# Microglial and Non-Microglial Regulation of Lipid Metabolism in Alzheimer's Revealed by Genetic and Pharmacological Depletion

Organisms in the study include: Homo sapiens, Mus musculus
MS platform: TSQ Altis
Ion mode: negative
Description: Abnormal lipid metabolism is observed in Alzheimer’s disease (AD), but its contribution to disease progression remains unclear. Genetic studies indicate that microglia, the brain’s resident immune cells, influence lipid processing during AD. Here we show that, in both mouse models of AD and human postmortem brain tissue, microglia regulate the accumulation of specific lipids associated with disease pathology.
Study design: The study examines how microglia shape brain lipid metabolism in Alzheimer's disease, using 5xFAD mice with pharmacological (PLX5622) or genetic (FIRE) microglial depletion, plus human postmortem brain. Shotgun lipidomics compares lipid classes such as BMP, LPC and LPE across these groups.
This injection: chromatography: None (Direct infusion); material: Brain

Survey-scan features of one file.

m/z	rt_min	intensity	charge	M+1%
644.4	0.32	5.3e4	-	-
915.4	0.32	5.1e4	-	-
978.0	0.32	4.9e4	-	-
615.1	0.32	4.8e4	-	-
931.5	0.32	4.6e4	-	-
962.2	0.32	4.0e4	-	-
618.0	0.32	3.4e4	-	-
996.1	0.32	3.1e4	-	-
936.8	0.32	3.0e4	-	-
979.4	0.32	3.0e4	-	-
791.5	0.33	8.6e5	1	38
762.5	0.33	4.5e5	-	-
684.4	0.33	2.6e5	-	-
788.5	0.33	2.5e5	-	-
749.5	0.33	1.8e5	-	-
779.5	0.33	1.7e5	-	-
760.5	0.33	1.0e5	-	-
783.4	0.33	9.7e4	-	-
675.4	0.33	9.1e4	-	-
725.6	0.33	9.1e4	-	-
627.2	0.33	8.9e4	-	-
620.2	0.33	8.0e4	-	-
649.2	0.33	7.7e4	-	-
828.5	0.33	7.6e4	-	-
803.5	0.33	7.5e4	-	-
807.3	0.33	7.5e4	-	-
920.5	0.33	6.6e4	1	75
632.3	0.33	5.0e4	-	-
943.0	0.33	4.9e4	-	-
966.8	0.33	4.9e4	-	-
974.0	0.33	4.6e4	-	-
970.9	0.33	4.5e4	1	78
927.3	0.33	4.5e4	-	-
957.4	0.33	4.4e4	-	-
651.5	0.33	4.4e4	-	-
981.6	0.33	3.7e4	-	-
951.5	0.33	3.4e4	-	-
795.5	0.35	2.4e5	-	-
744.5	0.35	2.2e5	-	-
723.5	0.35	1.4e5	-	-
